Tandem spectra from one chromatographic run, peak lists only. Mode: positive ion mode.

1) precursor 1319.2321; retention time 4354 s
681.658 -- 108
708.824 -- 272
709.788 -- 477
736.888 -- 999
737.805 -- 837
782.413 -- 105
1080.108 -- 122
1178.587 -- 100
1220.435 -- 121
1302.445 -- 441

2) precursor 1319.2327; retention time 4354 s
680.773 -- 178
692.883 -- 72
694.664 -- 119
708.813 -- 442
709.809 -- 145
722.861 -- 56
735.804 -- 66
736.890 -- 999
790.140 -- 66
1301.589 -- 260

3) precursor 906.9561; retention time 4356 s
577.647 -- 123
579.668 -- 99
604.702 -- 40
605.693 -- 999
606.676 -- 74
607.703 -- 420
633.708 -- 216
635.732 -- 74
889.119 -- 92
890.029 -- 111

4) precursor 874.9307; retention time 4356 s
95.086 -- 61
109.101 -- 50
111.117 -- 31
123.117 -- 41
130.086 -- 38
184.073 -- 999
185.076 -- 156
186.077 -- 47
575.502 -- 41
856.915 -- 66

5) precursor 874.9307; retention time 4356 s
575.705 -- 88
577.743 -- 47
601.737 -- 82
801.132 -- 80
822.076 -- 104
839.172 -- 84
840.059 -- 999
856.103 -- 43
857.062 -- 328
858.019 -- 339

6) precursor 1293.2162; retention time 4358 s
657.801 -- 394
666.848 -- 355
667.742 -- 576
1039.819 -- 426
1041.897 -- 577
1043.144 -- 432
1082.183 -- 336
1234.418 -- 458
1276.511 -- 999
1278.715 -- 295

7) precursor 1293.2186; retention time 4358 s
680.825 -- 217
681.686 -- 353
682.624 -- 302
686.064 -- 110
709.952 -- 275
710.656 -- 135
869.206 -- 109
1042.089 -- 318
1193.369 -- 124
1275.455 -- 999

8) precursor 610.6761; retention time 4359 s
296.331 -- 655
297.335 -- 728
298.338 -- 112
352.394 -- 510
353.397 -- 793
354.400 -- 141
357.392 -- 88
591.664 -- 645
592.667 -- 247
610.678 -- 999

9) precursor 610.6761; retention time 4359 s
591.951 -- 999
592.999 -- 61

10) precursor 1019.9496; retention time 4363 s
369.352 -- 999
649.683 -- 185
651.678 -- 559
663.785 -- 137
689.770 -- 252
697.786 -- 163
703.750 -- 147
731.818 -- 201
737.783 -- 411
1002.157 -- 229

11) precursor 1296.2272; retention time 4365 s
666.919 -- 237
709.757 -- 289
736.852 -- 266
1043.004 -- 342
1043.904 -- 171
1219.417 -- 147
1236.723 -- 183
1250.549 -- 299
1260.531 -- 448
1278.354 -- 999

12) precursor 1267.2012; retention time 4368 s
638.710 -- 169
680.732 -- 370
784.904 -- 114
1003.191 -- 123
1135.627 -- 128
1205.491 -- 175
1207.468 -- 138
1235.130 -- 130
1249.417 -- 999
1250.442 -- 229

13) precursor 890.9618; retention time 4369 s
589.697 -- 48
591.732 -- 174
605.625 -- 89
617.671 -- 59
623.799 -- 46
838.056 -- 136
854.880 -- 49
856.054 -- 486
872.950 -- 574
874.024 -- 999

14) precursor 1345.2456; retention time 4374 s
694.757 -- 119
708.757 -- 227
709.750 -- 94
734.774 -- 546
736.886 -- 999
737.758 -- 101
738.818 -- 205
739.926 -- 173
762.790 -- 154
1327.419 -- 448

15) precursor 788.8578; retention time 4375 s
184.058 -- 549
284.346 -- 60
603.660 -- 120
690.989 -- 84
752.960 -- 82
754.049 -- 168
758.065 -- 78
770.087 -- 170
770.975 -- 740
771.978 -- 999

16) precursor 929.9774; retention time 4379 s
628.670 -- 60
870.044 -- 77
874.063 -- 69
894.142 -- 124
895.131 -- 186
898.112 -- 57
902.289 -- 57
911.194 -- 167
912.151 -- 999
913.090 -- 767

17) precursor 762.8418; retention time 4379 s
125.000 -- 29
184.073 -- 999
185.077 -- 94
186.077 -- 40
300.325 -- 96
338.378 -- 27
356.388 -- 60
506.566 -- 37
744.832 -- 33
762.844 -- 943

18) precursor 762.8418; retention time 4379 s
184.041 -- 599
185.097 -- 108
300.357 -- 188
506.488 -- 110
577.707 -- 113
702.640 -- 87
704.812 -- 95
717.032 -- 137
744.863 -- 868
745.917 -- 999

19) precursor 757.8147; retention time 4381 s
281.140 -- 154
432.494 -- 795
503.085 -- 185
505.584 -- 130
547.671 -- 110
589.804 -- 117
631.794 -- 144
673.879 -- 134
731.058 -- 113
739.895 -- 999

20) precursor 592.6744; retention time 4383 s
310.311 -- 6
592.675 -- 999

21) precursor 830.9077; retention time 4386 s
184.048 -- 96
689.926 -- 84
732.909 -- 304
772.927 -- 129
774.973 -- 83
794.976 -- 80
796.044 -- 328
799.100 -- 77
812.956 -- 999
814.009 -- 750

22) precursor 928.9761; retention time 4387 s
627.767 -- 67
869.067 -- 62
871.149 -- 66
873.053 -- 163
893.057 -- 90
894.114 -- 177
897.163 -- 83
910.129 -- 148
911.162 -- 999
912.119 -- 722

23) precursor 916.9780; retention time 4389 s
592.727 -- 57
632.903 -- 28
843.145 -- 43
857.242 -- 28
864.095 -- 94
881.392 -- 119
882.119 -- 999
898.190 -- 63
899.131 -- 384
900.092 -- 312

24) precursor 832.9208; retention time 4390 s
355.079 -- 110
520.715 -- 79
576.811 -- 86
590.793 -- 68
798.039 -- 141
815.021 -- 957
816.023 -- 999

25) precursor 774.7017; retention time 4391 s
184.102 -- 312
369.341 -- 215
370.427 -- 514
371.424 -- 202
435.676 -- 158
746.070 -- 290
747.048 -- 192
756.084 -- 695
756.962 -- 999
758.004 -- 658

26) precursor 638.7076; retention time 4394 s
619.969 -- 352
620.928 -- 27
638.716 -- 999

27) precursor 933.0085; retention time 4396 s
577.578 -- 227
605.693 -- 389
631.814 -- 121
633.704 -- 309
659.825 -- 228
687.824 -- 133
880.109 -- 190
898.151 -- 643
915.272 -- 568
916.125 -- 999

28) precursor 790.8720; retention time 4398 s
184.100 -- 40
534.674 -- 114
535.766 -- 57
592.877 -- 189
605.741 -- 186
745.113 -- 33
755.937 -- 42
772.058 -- 81
773.005 -- 449
773.965 -- 999

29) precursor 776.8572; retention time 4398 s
184.073 -- 38
216.231 -- 17
268.299 -- 31
272.294 -- 127
282.315 -- 25
296.331 -- 60
300.325 -- 255
356.387 -- 26
758.847 -- 37
776.857 -- 999

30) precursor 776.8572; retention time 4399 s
272.328 -- 110
296.345 -- 33
300.351 -- 295
392.308 -- 60
409.416 -- 45
731.025 -- 35
758.422 -- 52
759.135 -- 458
759.977 -- 999

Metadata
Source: Homo sapiens
Instrument: LTQ Orbitrap Velos
Study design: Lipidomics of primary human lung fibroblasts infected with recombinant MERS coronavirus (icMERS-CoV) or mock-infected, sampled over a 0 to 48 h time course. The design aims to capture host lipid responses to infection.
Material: primary lung fibroblasts
Treatment: icMERS-CoV infection
Time: 36 h
Method: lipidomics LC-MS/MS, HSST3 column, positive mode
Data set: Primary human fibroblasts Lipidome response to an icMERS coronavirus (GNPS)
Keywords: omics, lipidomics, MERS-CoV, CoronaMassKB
